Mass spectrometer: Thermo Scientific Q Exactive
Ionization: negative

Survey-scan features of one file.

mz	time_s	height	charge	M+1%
185.155	693	4.0e5	-	-
245.217	694	1.8e5	-	-
126.905	694	3.8e5	-	-
288.109	695	1.8e5	-	-
304.061	695	8.2e5	1	11
114.056	696	1.8e5	-	-
141.071	697	1.9e5	-	-
126.905	697	3.8e5	-	-
126.905	699	4.2e5	-	-
140.963	700	1.9e5	-	-
156.030	700	1.8e5	-	-
247.082	700	1.7e5	-	-
140.964	701	2.0e5	-	-
233.103	701	1.7e5	-	-
126.905	703	4.1e5	-	-
141.070	705	2.0e5	-	-
126.905	706	4.2e5	-	-
106.041	709	2.7e5	-	-
232.083	710	2.1e5	-	-
136.892	711	7.3e5	-	-
784.151	711	4.6e5	1	36
135.895	711	2.6e5	-	-
140.963	711	1.9e5	-	-
138.020	712	5.9e5	1	7
94.030	712	4.5e5	1	6
189.041	712	3.7e5	-	-
141.070	712	2.0e5	-	-
182.010	713	8.9e5	1	9
102.056	713	2.6e5	-	-
288.109	714	2.0e5	1	15
179.038	715	9.7e5	-	-
141.069	716	1.8e5	-	-
126.905	716	3.7e5	-	-
126.905	718	3.8e5	-	-
254.991	723	1.8e5	-	-
296.942	725	1.8e5	-	-
664.118	725	6.5e5	1	26
205.072	727	5.6e5	1	9
126.905	727	3.8e5	-	-
191.056	727	2.0e5	-	-
126.905	729	3.5e5	-	-
141.071	731	2.0e5	-	-
177.041	734	2.9e5	-	-
126.905	735	3.7e5	-	-
140.965	735	1.9e5	-	-
119.017	737	1.1e6	-	-
106.041	737	2.5e5	-	-
126.905	738	3.4e5	-	-
140.963	740	1.8e5	-	-
320.093	741	1.1e6	-	-
193.035	742	1.2e6	1	8
126.905	743	3.2e5	-	-
126.905	744	3.1e5	-	-
124.984	745	2.0e5	-	-
112.986	747	7.0e5	1	3
123.858	747	1.9e5	-	-
181.010	748	4.2e5	-	-
126.905	748	3.0e5	-	-
172.958	749	2.8e5	-	-
140.964	751	1.9e5	-	-
142.996	753	4.1e5	-	-
123.859	754	2.3e5	-	-
105.955	754	2.3e5	-	-
140.964	754	1.9e5	-	-
123.947	754	1.8e5	-	-
144.975	754	1.7e5	-	-
125.855	754	1.7e5	-	-
100.986	755	2.5e5	-	-
126.905	756	3.0e5	-	-
106.041	756	4.0e5	-	-
123.946	757	3.1e5	-	-
103.957	757	5.0e5	-	-
149.945	758	6.9e5	-	-
147.947	758	1.5e6	-	-
238.878	758	2.8e5	-	-
215.838	760	5.6e5	-	-
236.879	760	3.3e5	-	-
146.908	760	3.0e5	-	-
203.869	760	6.7e5	-	-
217.836	760	2.5e5	-	-
125.856	760	2.8e5	-	-
125.946	760	2.0e5	-	-
136.892	761	1.4e6	-	-
98.967	761	8.1e5	-	-
135.895	761	5.4e5	-	-
221.053	761	3.7e5	-	-
138.860	761	2.2e5	-	-
216.831	761	1.3e6	-	-
227.794	761	3.3e5	1	14
218.828	761	1.9e5	-	-
205.867	762	5.8e5	-	-
235.954	762	2.9e5	-	-
154.943	762	1.7e5	-	-
125.945	762	3.0e5	-	-
141.070	762	2.0e5	-	-
123.857	763	3.3e5	-	-
125.854	764	2.6e5	-	-
125.946	764	2.5e5	-	-
249.841	764	1.7e5	-	-
193.065	765	2.9e5	-	-
